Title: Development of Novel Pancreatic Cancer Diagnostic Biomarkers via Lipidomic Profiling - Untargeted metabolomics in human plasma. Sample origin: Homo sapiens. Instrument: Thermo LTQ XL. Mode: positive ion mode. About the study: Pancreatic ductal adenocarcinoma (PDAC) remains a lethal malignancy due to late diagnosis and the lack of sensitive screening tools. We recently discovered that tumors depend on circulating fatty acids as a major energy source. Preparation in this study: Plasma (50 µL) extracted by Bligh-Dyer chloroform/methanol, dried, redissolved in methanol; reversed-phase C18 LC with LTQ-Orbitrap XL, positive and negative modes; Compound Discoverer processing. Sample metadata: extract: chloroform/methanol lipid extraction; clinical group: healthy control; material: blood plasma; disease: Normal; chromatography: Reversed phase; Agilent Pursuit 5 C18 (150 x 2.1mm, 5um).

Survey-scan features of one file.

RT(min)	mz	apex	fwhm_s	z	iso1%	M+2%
0.18	302.143	7.6e5	15	-	-	-
0.34	302.143	7.8e5	43	-	-	-
0.76	121.122	5.0e7	13	-	-	-
0.84	121.122	4.8e7	11	-	-	-
1.01	121.122	5.0e7	4	-	-	-
1.04	199.168	6.9e5	4	-	-	-
1.05	121.122	5.8e7	10	-	-	-
1.05	62.068	6.5e5	7	-	-	-
1.12	80.947	1.1e6	3	-	-	-
1.15	203.052	7.3e6	10	-	-	-
1.16	217.104	1.5e6	6	-	-	-
1.19	116.070	1.1e6	6	-	-	-
1.19	166.085	1.2e6	4	-	-	-
1.20	219.026	2.1e6	10	-	-	-
1.21	301.140	1.2e7	12	1	16	-
1.22	83.046	1.1e7	12	-	-	-
1.22	132.101	3.4e6	16	-	-	-
1.22	118.086	2.2e6	14	-	-	-
1.23	317.114	2.8e6	12	-	-	-
1.23	281.171	2.3e6	16	-	-	-
1.27	90.976	4.2e6	10	-	-	-
1.28	158.963	3.0e6	9	-	-	-
1.28	226.950	2.7e6	9	-	-	-
1.29	242.924	1.7e6	5	-	-	-
1.29	106.950	1.5e6	6	-	-	-
1.33	157.083	2.2e6	16	-	-	-
1.33	414.214	1.3e6	7	-	-	-
1.35	166.085	1.3e6	6	-	-	-
1.38	245.135	2.6e6	3	-	-	-
1.38	135.101	8.8e5	3	-	-	-
1.42	145.016	1.4e6	8	-	-	-
1.46	362.116	1.4e6	2	-	-	-
1.47	374.195	2.2e6	5	-	-	-
1.52	224.185	2.6e6	4	-	-	-
1.52	185.114	1.5e6	3	-	-	-
1.53	207.158	6.4e6	5	-	-	-
1.53	229.140	5.7e6	6	-	-	-
1.53	163.132	3.0e6	5	-	-	-
1.56	359.203	1.9e6	4	-	-	-
1.56	391.228	1.6e6	3	-	-	-
1.65	104.114	1.7e6	115	-	-	-
1.73	399.243	2.1e6	17	-	-	-
1.77	376.258	3.5e7	10	1	23	-
1.79	393.285	2.2e7	15	1	21	-
1.79	398.239	9.9e6	18	-	-	-
1.85	271.062	3.1e6	7	-	-	-
1.93	285.078	2.1e6	7	-	-	-
2.00	145.016	1.7e6	82	-	-	-
2.00	135.101	1.2e6	65	-	-	-
2.01	189.096	8.6e5	19	-	-	-
2.03	205.075	2.1e6	91	-	-	-
2.04	122.125	3.9e6	152	-	-	-
2.04	83.046	8.8e5	17	-	-	-
2.25	263.057	1.2e7	8	1	14	32
2.30	260.236	4.1e6	7	-	-	-
2.44	121.122	5.0e7	17	-	-	-
2.44	83.046	7.6e5	18	-	-	-
2.52	199.168	1.0e6	31	-	-	-
2.66	121.122	5.2e7	72	-	-	-
2.66	302.143	1.2e6	31	-	-	-
2.71	274.273	8.8e5	4	-	-	-
2.88	288.288	2.4e6	8	-	-	-
2.92	313.142	1.2e6	2	-	-	-
2.93	260.193	3.1e6	5	-	-	-
2.93	276.216	1.8e6	5	-	-	-
2.95	259.189	2.3e7	7	-	-	-
2.95	281.171	9.3e6	6	1	15	-
2.95	185.116	1.9e6	7	-	-	-
3.00	279.158	2.1e7	53	1	17	-
3.00	301.140	9.9e6	23	1	17	-
3.00	205.085	4.8e6	46	-	-	-
3.00	260.236	4.6e6	6	-	-	-
3.01	149.023	2.6e6	22	-	-	-
3.05	205.075	1.1e6	3	-	-	-
3.10	415.291	1.6e6	5	-	-	-
3.11	393.310	2.6e7	6	1	24	-
3.14	288.288	1.9e6	7	-	-	-
3.18	290.283	5.4e6	7	-	-	-
3.33	199.169	5.9e7	5	1	12	-
3.33	287.221	4.2e7	6	1	17	-
3.33	309.202	2.5e7	7	1	17	-
3.33	304.247	2.1e7	6	1	17	-
3.33	111.116	1.3e7	5	-	-	-
3.41	149.023	2.0e6	39	-	-	-
3.41	281.171	1.3e6	24	-	-	-
3.44	302.143	1.3e6	24	-	-	-
3.44	104.114	1.3e6	47	-	-	-
3.50	135.101	6.8e5	22	-	-	-
3.52	468.307	1.2e6	4	-	-	-
3.66	494.323	2.2e6	5	-	-	-
3.73	228.231	7.1e5	2	-	-	-
3.79	544.338	1.4e6	3	-	-	-
3.84	520.338	6.0e6	5	1	25	-
3.84	316.320	1.5e6	8	-	-	-
3.84	542.320	7.7e5	2	-	-	-
3.94	288.267	1.5e6	6	-	-	-
3.94	302.143	7.2e5	7	-	-	-
3.98	214.252	1.4e6	9	-	-	-
3.99	121.122	3.0e7	45	-	-	-
3.99	518.319	1.8e6	7	-	-	-
4.04	496.337	2.0e7	6	1	25	4
4.07	270.278	6.7e5	2	-	-	-
4.11	522.353	6.2e6	4	1	25	-
4.11	242.247	9.2e5	2	-	-	-
4.13	230.247	5.6e6	15	1	16	-
4.20	318.314	1.6e6	9	-	-	-
4.22	316.320	1.1e6	9	-	-	-
4.23	256.262	5.7e6	4	1	17	-
4.23	325.309	4.5e6	14	1	23	-
4.23	365.301	1.7e6	13	-	-	-
4.25	343.319	2.7e6	14	-	-	-
4.29	301.140	4.1e6	35	-	-	-
4.31	228.231	5.9e6	4	-	-	-
4.31	282.278	4.0e6	4	-	-	-
4.32	270.278	1.3e6	4	-	-	-
4.34	303.288	8.3e5	2	-	-	-
4.35	524.369	7.3e5	2	-	-	-
4.41	284.293	1.1e6	3	-	-	-
4.41	283.273	8.9e5	2	-	-	-
4.41	281.171	7.4e5	6	-	-	-
4.41	302.143	7.1e5	5	-	-	-
4.44	546.351	2.0e6	4	-	-	-
4.44	104.114	7.3e5	15	-	-	-
4.47	524.368	7.2e6	5	1	29	-
4.48	242.247	8.4e5	2	-	-	-
4.51	298.309	7.2e6	4	1	19	-
4.55	242.247	1.5e6	4	-	-	-
4.56	281.171	6.7e5	4	-	-	-
4.57	270.278	7.2e6	4	1	18	-
4.57	292.260	1.2e6	3	-	-	-
4.59	324.324	9.0e5	2	-	-	-
4.62	104.114	6.0e5	2	-	-	-
4.66	306.275	1.5e6	2	-	-	-
4.66	325.308	7.1e5	2	-	-	-
4.67	413.264	5.8e6	7	1	25	-
4.67	284.293	5.2e6	4	1	17	-
4.69	391.282	2.4e7	6	1	26	-
4.69	149.023	1.7e6	16	-	-	-
4.72	473.316	1.8e6	3	-	-	-
4.74	371.314	3.0e6	6	-	-	-
4.74	310.309	1.5e6	3	-	-	-
4.75	393.296	1.2e6	5	-	-	-
4.76	312.325	3.1e6	4	-	-	-
4.78	381.296	9.2e5	4	-	-	-
4.79	256.262	2.7e7	4	1	17	-
4.79	298.309	2.5e6	3	-	-	-
4.87	312.325	1.6e6	4	-	-	-
4.87	311.304	1.3e6	4	-	-	-
4.89	199.168	5.4e5	9	-	-	-
4.89	104.114	5.0e5	7	-	-	-
4.92	325.309	4.0e5	3	-	-	-
4.97	326.340	1.2e7	4	1	23	-
4.99	244.262	6.5e5	18	-	-	-
5.01	282.278	5.4e5	7	-	-	-
5.04	270.278	2.6e6	4	-	-	-
5.04	195.035	5.7e5	18	-	-	-
5.04	298.309	1.1e7	4	1	19	-
5.04	320.291	2.1e6	4	-	-	-
5.06	302.143	6.0e5	8	-	-	-
5.08	352.356	1.4e6	4	-	-	-
5.08	312.325	9.0e5	4	-	-	-
5.16	360.322	3.5e6	6	1	20	-
5.18	435.358	1.6e7	5	1	27	-
5.18	338.340	1.0e7	6	1	23	-
5.18	323.233	1.3e6	5	-	-	-
5.18	98.984	8.4e5	3	-	-	-
5.19	457.340	2.5e6	6	1	27	-
5.26	340.356	8.1e6	4	1	22	-
5.26	362.338	9.8e5	2	-	-	-
5.29	284.293	3.2e7	5	1	19	-
5.29	391.283	1.2e6	10	-	-	-
5.31	366.321	1.3e6	5	-	-	-
5.33	280.161	1.4e6	40	-	-	-
5.34	407.384	3.0e6	12	1	23	-
5.35	298.309	9.7e5	4	-	-	-
5.42	340.320	7.7e5	8	-	-	-
5.42	149.023	8.3e5	36	-	-	-
5.42	199.168	4.2e5	8	-	-	-
5.42	309.202	4.2e5	10	-	-	-
5.42	230.247	4.1e5	8	-	-	-
5.55	308.293	1.4e6	4	-	-	-
5.55	157.083	4.7e5	22	-	-	-
5.57	301.140	4.9e6	39	1	17	-
5.57	281.171	1.0e6	52	-	-	-
5.60	429.371	7.7e5	4	-	-	-
5.62	586.437	5.6e5	2	-	-	-
5.69	400.340	4.0e5	3	-	-	-
5.75	675.541	1.2e6	5	1	41	-
5.81	242.283	6.8e6	17	1	18	-
5.84	701.556	1.5e6	6	1	39	-
5.88	442.352	2.9e6	5	1	25	-
5.97	209.051	5.2e5	53	-	-	-
5.98	258.278	2.3e7	24	1	17	-
6.01	536.429	4.6e5	8	-	-	-
6.09	368.350	3.9e5	9	-	-	-
6.15	780.552	7.0e5	6	1	53	-
6.19	104.114	2.9e5	28	-	-	-
6.22	302.143	2.9e5	3	-	-	-
6.27	663.451	7.3e5	5	1	45	-
6.30	703.572	2.6e6	6	1	39	9
6.39	806.566	4.8e5	7	-	-	-
6.41	807.569	2.4e5	5	-	-	-
6.44	135.101	1.7e5	6	-	-	-
6.44	732.550	3.0e5	5	-	-	-
6.49	782.567	7.1e5	6	1	48	-
6.55	379.352	4.2e6	6	1	21	-
6.62	758.566	1.0e6	10	1	48	-
6.64	760.574	1.2e5	4	-	-	-
6.70	494.563	3.2e5	10	-	-	-
6.73	259.189	7.3e5	11	-	-	-
6.73	209.051	4.1e5	17	-	-	-
6.73	157.083	2.3e5	4	-	-	-
6.74	185.092	4.5e5	15	-	-	-
6.74	143.045	2.9e5	14	-	-	-
6.84	272.293	2.3e5	7	-	-	-
6.88	452.480	4.1e5	7	-	-	-
6.89	259.189	1.0e6	2	-	-	-
6.91	784.581	1.4e6	7	1	48	-
6.92	391.282	3.3e5	3	-	-	-
6.93	61.064	3.3e6	11	-	-	-
6.93	742.571	1.0e6	5	1	49	-
6.97	280.161	8.0e5	10	-	-	-
6.98	768.587	1.7e6	5	1	47	-
6.98	391.282	4.3e5	2	-	-	-
6.99	301.139	4.2e6	10	1	16	-
6.99	205.085	7.9e5	10	-	-	-
7.00	279.158	4.4e6	10	-	-	-
7.00	281.171	7.8e5	11	-	-	-
7.00	149.022	5.0e5	9	-	-	-
7.00	794.601	3.5e5	2	-	-	-
7.02	195.035	3.0e5	7	-	-	-
7.05	731.603	3.2e5	4	-	-	-
7.07	143.045	2.8e5	17	-	-	-
7.14	760.583	8.3e5	9	1	48	-
7.28	810.597	4.1e5	7	-	-	-
7.29	301.140	9.2e5	11	-	-	-
7.30	157.083	1.7e5	10	-	-	-
7.30	149.022	1.6e5	4	-	-	-
7.31	259.272	4.4e5	9	-	-	-
7.39	787.601	3.7e5	10	-	-	-
7.41	786.598	8.2e5	12	-	-	-
7.54	259.189	1.1e6	10	-	-	-
7.54	272.294	8.9e5	33	-	-	-
7.54	143.045	5.1e5	14	-	-	-
7.55	259.264	5.7e5	6	-	-	-
7.55	309.202	4.1e5	5	-	-	-
7.56	149.022	4.2e5	9	-	-	-
7.65	812.613	3.9e5	6	-	-	-
7.71	480.512	1.7e6	10	1	35	-
7.78	259.281	5.3e5	26	-	-	-
7.84	143.045	4.2e5	5	-	-	-
7.87	309.202	4.5e5	11	-	-	-
7.87	195.035	4.0e5	23	-	-	-
7.87	391.283	3.9e5	11	-	-	-
7.99	759.636	4.0e5	4	-	-	-
8.09	788.613	4.0e5	8	-	-	-
8.18	143.045	5.4e5	22	-	-	-
8.18	811.667	3.3e5	4	-	-	-
8.43	149.023	6.4e5	25	-	-	-
8.46	279.158	6.8e6	48	1	16	-
8.46	259.189	1.6e6	42	-	-	-
8.46	205.085	1.3e6	48	-	-	-
8.56	270.314	6.2e6	19	1	20	-
8.66	209.051	6.9e5	595	-	-	-
8.67	647.456	8.4e5	7	-	-	-
8.75	508.543	1.7e6	9	1	35	-
8.83	286.309	2.0e7	28	1	20	-
8.84	259.200	1.1e6	2	-	-	-
8.92	259.254	4.9e5	3	-	-	-
8.93	149.023	4.9e5	8	-	-	-
8.94	309.202	6.4e5	55	-	-	-
8.95	301.140	7.8e6	52	1	16	-
8.98	259.201	9.6e5	5	-	-	-
9.12	463.446	8.5e6	9	1	26	-
9.13	813.681	4.9e5	6	-	-	-
9.33	259.189	1.1e6	4	-	-	-
9.59	259.263	5.7e5	5	-	-	-
9.63	259.281	6.2e5	19	-	-	-
9.64	259.200	1.0e6	22	-	-	-
9.82	259.200	9.8e5	4	-	-	-
9.85	259.189	1.0e6	6	-	-	-
10.07	259.202	1.1e6	35	-	-	-
10.10	149.023	5.1e5	474	-	-	-
10.10	536.575	5.1e5	6	-	-	-
10.17	259.281	7.4e5	37	-	-	-
10.34	413.265	4.3e5	5	-	-	-
10.68	143.045	7.5e5	157	-	-	-
10.74	413.265	4.8e5	6	-	-	-
10.79	259.281	6.8e5	17	-	-	-
10.79	259.201	1.0e6	17	-	-	-
10.94	413.264	4.7e5	53	-	-	-
11.23	143.049	7.5e5	23	-	-	-
11.51	157.083	8.2e5	233	-	-	-
11.56	143.045	6.9e5	2	-	-	-
11.73	122.125	3.5e5	2	-	-	-
12.57	143.057	3.8e5	4	-	-	-
12.91	143.067	4.0e5	8	-	-	-
13.19	122.125	4.2e5	52	-	-	-
13.25	259.189	1.1e6	405	-	-	-
13.54	533.524	1.8e6	13	1	32	-
13.78	157.082	8.0e5	47	-	-	-
13.78	157.061	3.7e5	4	-	-	-
14.43	122.125	3.6e5	26	-	-	-
15.02	413.264	5.0e5	232	-	-	-
15.05	301.140	1.1e7	493	-	-	-
15.09	90.976	4.5e5	121	-	-	-
15.15	157.079	7.6e5	6	-	-	-
15.35	157.078	7.0e5	39	-	-	-
15.39	157.083	7.4e5	5	-	-	-
15.54	122.125	3.7e5	42	-	-	-
15.64	143.050	7.5e5	7	-	-	-
15.76	100.998	2.9e5	26	-	-	-
15.89	157.083	6.3e5	3	-	-	-
15.89	157.067	3.2e5	3	-	-	-
16.01	90.976	3.0e5	12	-	-	-
16.04	157.083	6.6e5	3	-	-	-
16.04	157.067	3.2e5	3	-	-	-
16.28	157.078	7.5e5	14	-	-	-
16.40	90.976	3.9e5	32	-	-	-
16.48	122.125	3.6e5	3	-	-	-
16.53	157.078	7.6e5	7	-	-	-
16.58	302.143	2.0e6	91	-	-	-
16.58	157.082	8.0e5	34	-	-	-
16.58	413.265	5.1e5	72	-	-	-
16.83	157.079	7.3e5	3	-	-	-
16.98	157.078	7.7e5	6	-	-	-
17.01	157.067	3.6e5	5	-	-	-
17.13	281.171	2.1e6	494	-	-	-
17.13	309.202	9.0e5	88	-	-	-
17.17	157.078	7.8e5	7	-	-	-
17.20	100.998	4.1e5	3	-	-	-
17.29	185.092	1.7e6	464	-	-	-
17.29	143.048	1.1e6	347	-	-	-
17.29	115.014	5.2e5	280	-	-	-
17.31	195.035	6.5e5	15	-	-	-
17.44	466.532	1.5e6	10	1	30	-
17.48	316.308	5.0e5	7	-	-	-
17.55	157.083	8.4e5	17	-	-	-
17.56	83.046	4.8e6	12	-	-	-
17.56	90.976	2.6e6	9	-	-	-
17.56	294.938	5.8e5	2	-	-	-
17.57	226.950	2.9e6	8	-	-	-
17.57	158.963	2.5e6	9	-	-	-
17.69	205.074	2.7e7	11	1	7	-
17.69	191.022	4.6e6	7	-	-	-
17.70	274.974	1.5e6	8	-	-	-
17.71	258.997	2.3e6	5	-	-	-
17.72	189.096	3.2e7	9	-	-	-
17.72	145.017	2.1e7	11	-	-	-
17.72	129.039	7.0e6	9	-	-	-
17.72	191.094	4.7e6	8	-	-	-
17.72	147.050	1.3e6	5	-	-	-
17.74	161.065	6.7e6	9	-	-	-
17.74	190.097	3.4e6	10	-	-	-
17.74	177.043	2.6e6	10	-	-	-
17.74	303.076	1.3e6	3	-	-	-
17.88	62.068	4.6e5	2	-	-	-
17.96	121.122	4.5e7	30	-	-	-
18.04	121.085	5.8e5	5	-	-	-
18.21	121.085	6.6e5	8	-	-	-
18.27	121.122	5.1e7	28	-	-	-
18.33	121.085	7.0e5	28	-	-	-
18.47	62.068	7.3e5	89	-	-	-
18.77	316.308	6.5e5	24	-	-	-
18.79	121.085	6.8e5	16	-	-	-
19.18	191.022	5.3e5	6	-	-	-
19.46	62.068	5.5e5	3	-	-	-
19.54	62.068	6.5e5	5	-	-	-
19.89	62.068	5.7e5	2	-	-	-
